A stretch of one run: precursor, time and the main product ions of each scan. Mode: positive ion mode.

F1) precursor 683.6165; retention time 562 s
Product m/z	Intensity
370.357	100
369.353	65
648.584	44
368.341	25
367.336	16

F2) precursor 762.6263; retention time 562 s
Product m/z	Intensity
465.396	100
463.381	62
601.523	60
680.627	59
545.460	36
573.491	33
491.411	32
517.429	32
745.636	29
467.411	28
489.396	27
575.506	22
547.471	14
519.444	12
727.629	5
702.606	4

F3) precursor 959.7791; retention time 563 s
Product m/z	Intensity
681.627	100
680.626	35
301.142	24
302.148	10
88.112	8
606.555	8
924.785	7
664.460	6

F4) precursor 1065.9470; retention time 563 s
Product m/z	Intensity
391.288	100
640.634	72
1065.931	57
675.680	24
1048.872	10
675.651	10
149.025	8
279.159	8
895.740	8
680.643	7
282.279	6
261.147	6
184.071	5
922.770	5
658.647	4

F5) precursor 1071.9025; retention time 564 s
Product m/z	Intensity
1071.897	100
681.626	34
413.266	33
680.627	31
414.273	12
793.611	7
793.651	6
663.465	5
414.257	4
970.852	4
680.495	3
1054.840	2
989.760	2
371.101	2
681.494	2
429.096	2
355.071	2
970.809	2

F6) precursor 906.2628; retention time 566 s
Product m/z	Intensity
906.263	100
429.090	19
355.071	13
341.018	4
281.051	4
221.084	3
503.109	2
889.237	2
295.103	1
415.038	1
207.031	1
651.147	1

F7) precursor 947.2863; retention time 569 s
Product m/z	Intensity
947.289	100
59.063	3

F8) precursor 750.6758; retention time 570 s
Product m/z	Intensity
750.675	100
88.113	19
453.396	8
477.396	6
575.505	5
561.491	3
491.412	3
451.378	3
589.520	1
549.498	1
563.504	1
479.406	1
547.466	1
533.457	1
493.424	1
465.397	1

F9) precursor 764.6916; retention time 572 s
Product m/z	Intensity
764.686	100
102.128	13
579.535	8
493.429	5
547.466	5
521.459	3
519.441	3
491.403	2
605.542	2
465.403	1
467.407	1
575.500	1
496.443	1
369.357	1
663.451	1
463.376	1
467.434	1
295.228	1
464.370	1
495.449	1
578.521	1
604.540	1
663.576	1
747.659	1
552.489	1
184.069	1
465.382	1
468.418	1

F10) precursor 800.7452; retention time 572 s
Product m/z	Intensity
782.740	100
718.608	62
520.512	22
264.267	18
502.495	14
783.661	12
479.398	7
599.503	7
184.072	6
479.425	6
543.444	6
392.290	6
518.488	5
391.282	5
699.466	5
502.516	5
541.426	4
522.525	4

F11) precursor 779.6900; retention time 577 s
Product m/z	Intensity
779.680	100
744.622	25
59.063	5
762.638	4
474.329	4
743.453	3
473.330	3
221.049	2
462.297	2
769.638	2
761.652	1
726.623	1
222.047	1
237.039	1
523.388	1

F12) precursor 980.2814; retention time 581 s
Product m/z	Intensity
980.280	100
429.090	19
503.109	16
355.071	12
281.052	10
221.085	5
341.019	5
963.255	4
415.040	3
295.105	3
369.123	2
207.032	1
977.146	1
147.065	1

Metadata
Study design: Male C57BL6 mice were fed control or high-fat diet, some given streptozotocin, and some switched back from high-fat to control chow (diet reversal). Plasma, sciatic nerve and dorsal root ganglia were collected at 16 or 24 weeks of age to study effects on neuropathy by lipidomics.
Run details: run type: pooled QC
Title: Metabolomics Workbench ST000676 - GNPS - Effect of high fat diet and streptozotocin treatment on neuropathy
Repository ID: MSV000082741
